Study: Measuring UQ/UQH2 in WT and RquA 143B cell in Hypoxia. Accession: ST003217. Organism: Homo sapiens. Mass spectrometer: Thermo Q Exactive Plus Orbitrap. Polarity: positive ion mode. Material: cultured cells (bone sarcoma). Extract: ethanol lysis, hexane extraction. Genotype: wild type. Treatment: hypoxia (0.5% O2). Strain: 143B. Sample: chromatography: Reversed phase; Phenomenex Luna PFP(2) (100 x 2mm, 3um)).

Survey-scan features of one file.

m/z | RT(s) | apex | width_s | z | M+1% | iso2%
722.496 | 358 | 1.4e5 | 63 | - | - | -
723.507 | 359 | 7.8e4 | 58 | - | - | -
791.517 | 359 | 5.3e4 | 1 | - | - | -
800.564 | 359 | 5.2e4 | 7 | - | - | -
725.556 | 359 | 4.0e4 | 5 | - | - | -
749.600 | 359 | 5.2e4 | 2 | - | - | -
606.551 | 359 | 4.7e4 | 38 | - | - | -
798.643 | 359 | 5.1e4 | 25 | - | - | -
943.714 | 360 | 6.5e4 | 6 | 1 | 61 | -
776.554 | 360 | 5.8e4 | 28 | 1 | 65 | -
927.739 | 360 | 5.5e4 | 6 | 1 | 73 | 50
617.630 | 360 | 4.7e4 | 3 | - | - | -
791.541 | 360 | 5.5e4 | 6 | - | - | -
922.783 | 360 | 8.7e4 | 6 | 1 | 83 | 58
824.546 | 360 | 4.8e4 | 7 | - | - | -
602.614 | 361 | 7.1e4 | 7 | - | - | -
856.592 | 361 | 3.9e4 | 26 | - | - | -
685.553 | 361 | 9.7e4 | 6 | 1 | 57 | -
749.621 | 361 | 6.0e4 | 2 | - | - | -
730.552 | 361 | 4.4e4 | 10 | - | - | -
917.698 | 362 | 4.2e4 | 9 | 1 | 68 | -
664.693 | 362 | 4.1e4 | 6 | - | - | -
824.659 | 363 | 4.8e4 | 31 | - | - | -
727.577 | 363 | 4.3e4 | 52 | - | - | -
638.639 | 363 | 5.9e4 | 2 | - | - | -
749.622 | 364 | 5.4e4 | 14 | - | - | -
840.517 | 364 | 4.5e4 | 16 | - | - | -
602.615 | 364 | 7.2e4 | 5 | - | - | -
638.634 | 364 | 6.6e4 | 5 | - | - | -
804.580 | 364 | 5.0e4 | 1 | - | - | -
824.520 | 364 | 5.0e4 | 2 | - | - | -
617.630 | 364 | 4.9e4 | 5 | - | - | -
813.670 | 364 | 4.2e4 | 24 | - | - | -
799.539 | 364 | 4.0e4 | 3 | - | - | -
819.589 | 364 | 4.9e4 | 33 | - | - | -
624.605 | 364 | 4.0e4 | 1 | - | - | -
898.764 | 364 | 6.6e4 | 11 | 1 | 55 | -
791.517 | 365 | 5.4e4 | 1 | - | - | -
800.542 | 366 | 4.5e4 | 1 | - | - | -
804.587 | 366 | 5.1e4 | 12 | 1 | 62 | -
617.643 | 366 | 4.2e4 | 2 | - | - | -
877.717 | 366 | 4.3e4 | 10 | 1 | 68 | -
872.764 | 367 | 5.2e4 | 10 | 1 | 63 | -
791.519 | 367 | 5.8e4 | 2 | - | - | -
725.554 | 368 | 3.9e4 | 21 | - | - | -
893.703 | 368 | 6.9e4 | 23 | - | - | -
617.630 | 369 | 4.1e4 | 7 | - | - | -
825.698 | 369 | 4.3e4 | 5 | - | - | -
603.524 | 369 | 5.1e4 | 28 | - | - | -
624.593 | 369 | 4.8e4 | 4 | 1 | 45 | -
819.584 | 369 | 4.3e4 | 1 | - | - | -
840.514 | 369 | 4.2e4 | 18 | 1 | 49 | -
894.709 | 369 | 3.8e4 | 16 | - | - | -
791.542 | 369 | 5.9e4 | 3 | - | - | -
776.552 | 369 | 5.1e4 | 8 | - | - | -
799.682 | 370 | 4.0e4 | 3 | - | - | -
602.614 | 371 | 7.1e4 | 43 | - | - | -
819.583 | 371 | 4.1e4 | 1 | - | - | -
730.546 | 371 | 4.1e4 | 5 | - | - | -
617.645 | 371 | 4.8e4 | 3 | - | - | -
730.540 | 373 | 4.6e4 | 6 | - | - | -
639.637 | 373 | 4.4e4 | 37 | - | - | -
641.637 | 374 | 4.7e4 | 1 | - | - | -
945.727 | 374 | 5.5e4 | 8 | 1 | 53 | -
824.550 | 374 | 5.0e4 | 7 | - | - | -
924.796 | 374 | 4.2e4 | 10 | - | - | -
617.644 | 375 | 4.7e4 | 5 | - | - | -
749.603 | 375 | 4.1e4 | 1 | - | - | -
687.566 | 376 | 6.5e4 | 6 | - | - | -
903.737 | 376 | 4.7e4 | 21 | - | - | -
641.636 | 376 | 5.4e4 | 13 | - | - | -
716.546 | 376 | 6.3e4 | 2 | 1 | 50 | -
919.716 | 376 | 6.0e4 | 12 | 1 | 71 | -
800.563 | 377 | 5.1e4 | 11 | - | - | -
700.517 | 379 | 8.5e4 | 12 | 1 | 61 | -
702.530 | 379 | 4.0e4 | 17 | - | - | -
776.556 | 380 | 4.1e4 | 9 | - | - | -
819.592 | 380 | 4.4e4 | 16 | - | - | -
617.643 | 380 | 4.2e4 | 2 | - | - | -
877.717 | 380 | 3.7e4 | 9 | - | - | -
644.622 | 381 | 3.8e4 | 1 | - | - | -
749.624 | 381 | 4.4e4 | 21 | - | - | -
640.633 | 381 | 1.2e5 | 14 | - | - | -
624.604 | 381 | 5.6e4 | 1 | - | - | -
617.629 | 381 | 4.8e4 | 3 | - | - | -
646.624 | 382 | 4.0e4 | 19 | - | - | -
800.547 | 382 | 4.6e4 | 3 | - | - | -
824.526 | 382 | 4.9e4 | 4 | - | - | -
636.589 | 382 | 4.5e4 | 32 | - | - | -
775.627 | 383 | 5.4e4 | 7 | - | - | -
797.611 | 385 | 8.6e4 | 1 | - | - | -
776.559 | 385 | 4.1e4 | 4 | - | - | -
800.563 | 386 | 4.5e4 | 2 | - | - | -
797.599 | 386 | 6.3e4 | 2 | - | - | -
799.519 | 386 | 4.0e4 | 2 | - | - | -
701.408 | 386 | 8.5e4 | 15 | 1 | 39 | 17
624.600 | 386 | 5.5e4 | 16 | 1 | 50 | -
752.543 | 386 | 4.3e4 | 22 | - | - | -
919.718 | 386 | 3.9e4 | 6 | 1 | 90 | -
770.589 | 387 | 1.1e5 | 1 | - | - | -
617.643 | 388 | 4.1e4 | 1 | - | - | -
624.597 | 388 | 4.4e4 | 3 | - | - | -
824.551 | 389 | 4.6e4 | 3 | - | - | -
770.591 | 389 | 9.9e4 | 1 | - | - | -
624.601 | 389 | 5.0e4 | 6 | 1 | 53 | -
923.742 | 389 | 3.8e4 | 3 | - | - | -
617.630 | 390 | 5.2e4 | 1 | - | - | -
804.585 | 390 | 4.2e4 | 17 | 1 | 43 | -
799.521 | 390 | 4.1e4 | 3 | - | - | -
704.572 | 390 | 3.9e4 | 3 | - | - | -
644.632 | 390 | 3.7e4 | 27 | 1 | 49 | -
824.527 | 390 | 5.7e4 | 3 | 1 | 51 | -
603.525 | 390 | 5.1e4 | 14 | - | - | -
658.647 | 390 | 5.4e4 | 25 | - | - | -
775.627 | 390 | 5.3e4 | 23 | - | - | -
641.652 | 391 | 5.8e4 | 4 | - | - | -
770.612 | 391 | 1.1e5 | 11 | - | - | -
922.739 | 391 | 4.3e4 | 15 | 1 | 78 | -
824.552 | 391 | 5.6e4 | 2 | 1 | 29 | -
800.543 | 391 | 4.7e4 | 3 | - | - | -
730.541 | 391 | 3.9e4 | 1 | - | - | -
641.635 | 392 | 3.9e4 | 1 | - | - | -
900.801 | 392 | 4.1e4 | 15 | - | - | -
736.551 | 393 | 5.3e4 | 1 | - | - | -
880.747 | 393 | 3.7e4 | 2 | - | - | -
617.642 | 393 | 5.9e4 | 5 | - | - | -
895.717 | 394 | 1.3e5 | 13 | 1 | 61 | -
879.742 | 394 | 8.1e4 | 6 | - | - | -
874.789 | 394 | 7.1e4 | 7 | 1 | 61 | -
824.526 | 394 | 5.2e4 | 2 | - | - | -
869.700 | 394 | 1.0e5 | 8 | 1 | 56 | -
853.726 | 394 | 1.0e5 | 6 | - | - | -
848.781 | 394 | 6.4e4 | 7 | - | - | -
617.630 | 394 | 4.3e4 | 4 | - | - | -
624.606 | 395 | 4.5e4 | 2 | - | - | -
879.615 | 395 | 3.8e4 | 4 | - | - | -
854.723 | 396 | 5.9e4 | 7 | - | - | -
797.598 | 396 | 5.6e4 | 1 | - | - | -
624.599 | 396 | 4.2e4 | 1 | - | - | -
921.733 | 397 | 7.1e4 | 14 | - | - | -
828.713 | 397 | 5.3e4 | 5 | - | - | -
640.644 | 397 | 1.5e5 | 74 | - | - | -
822.764 | 397 | 4.9e4 | 5 | - | - | -
822.622 | 397 | 4.8e4 | 5 | - | - | -
800.564 | 397 | 4.2e4 | 5 | - | - | -
617.643 | 398 | 4.9e4 | 2 | - | - | -
827.709 | 398 | 9.7e4 | 6 | - | - | -
843.691 | 398 | 8.3e4 | 6 | 1 | 58 | -
905.755 | 398 | 4.9e4 | 14 | 1 | 66 | -
853.168 | 398 | 3.9e4 | 6 | - | - | -
879.613 | 398 | 5.4e4 | 1 | - | - | -
617.642 | 401 | 4.1e4 | 1 | - | - | -
666.638 | 401 | 1.1e5 | 28 | - | - | -
824.554 | 401 | 4.7e4 | 1 | - | - | -
800.559 | 401 | 4.1e4 | 1 | 1 | 40 | -
799.521 | 401 | 3.8e4 | 2 | - | - | -
770.613 | 401 | 9.3e4 | 2 | - | - | -
796.596 | 402 | 1.1e5 | 2 | - | - | -
624.599 | 402 | 4.9e4 | 11 | - | - | -
879.609 | 402 | 5.9e4 | 15 | - | - | -
668.620 | 402 | 9.6e4 | 33 | - | - | -
797.599 | 403 | 6.0e4 | 4 | - | - | -
624.605 | 403 | 5.4e4 | 1 | - | - | -
669.624 | 403 | 4.3e4 | 31 | - | - | -
667.641 | 403 | 5.0e4 | 26 | - | - | -
824.530 | 404 | 5.1e4 | 3 | - | - | -
799.523 | 404 | 3.7e4 | 1 | - | - | -
664.619 | 405 | 5.6e4 | 30 | 1 | 53 | -
796.615 | 405 | 1.3e5 | 9 | 1 | 48 | -
824.552 | 405 | 6.1e4 | 1 | - | - | -
617.642 | 405 | 4.8e4 | 4 | - | - | -
799.545 | 405 | 3.8e4 | 2 | - | - | -
696.651 | 405 | 5.3e4 | 31 | - | - | -
639.616 | 406 | 8.5e4 | 33 | - | - | -
824.529 | 407 | 5.9e4 | 6 | 1 | 35 | -
617.630 | 407 | 3.9e4 | 3 | - | - | -
771.621 | 407 | 3.8e4 | 3 | - | - | -
797.623 | 409 | 5.2e4 | 2 | - | - | -
788.895 | 409 | 4.7e4 | 6 | 1 | 76 | -
617.631 | 409 | 4.2e4 | 2 | - | - | -
788.896 | 411 | 4.5e4 | 2 | - | - | -
627.623 | 411 | 6.8e4 | 6 | - | - | -
797.627 | 411 | 5.3e4 | 1 | - | - | -
788.885 | 411 | 4.9e4 | 2 | - | - | -
770.615 | 411 | 7.4e4 | 2 | - | - | -
798.518 | 412 | 9.9e4 | 3 | 1 | 43 | -
796.597 | 412 | 1.0e5 | 2 | - | - | -
617.630 | 412 | 4.0e4 | 3 | - | - | -
641.647 | 413 | 6.9e4 | 81 | - | - | -
797.600 | 413 | 5.5e4 | 1 | - | - | -
788.884 | 413 | 5.1e4 | 3 | - | - | -
775.627 | 413 | 4.8e4 | 3 | - | - | -
921.738 | 413 | 4.3e4 | 5 | - | - | -
771.601 | 413 | 4.3e4 | 2 | - | - | -
800.563 | 413 | 4.1e4 | 6 | - | - | -
602.616 | 414 | 5.6e4 | 5 | - | - | -
797.623 | 414 | 5.3e4 | 3 | - | - | -
822.627 | 414 | 4.3e4 | 2 | - | - | -
603.524 | 414 | 4.8e4 | 2 | - | - | -
824.553 | 414 | 4.6e4 | 3 | - | - | -
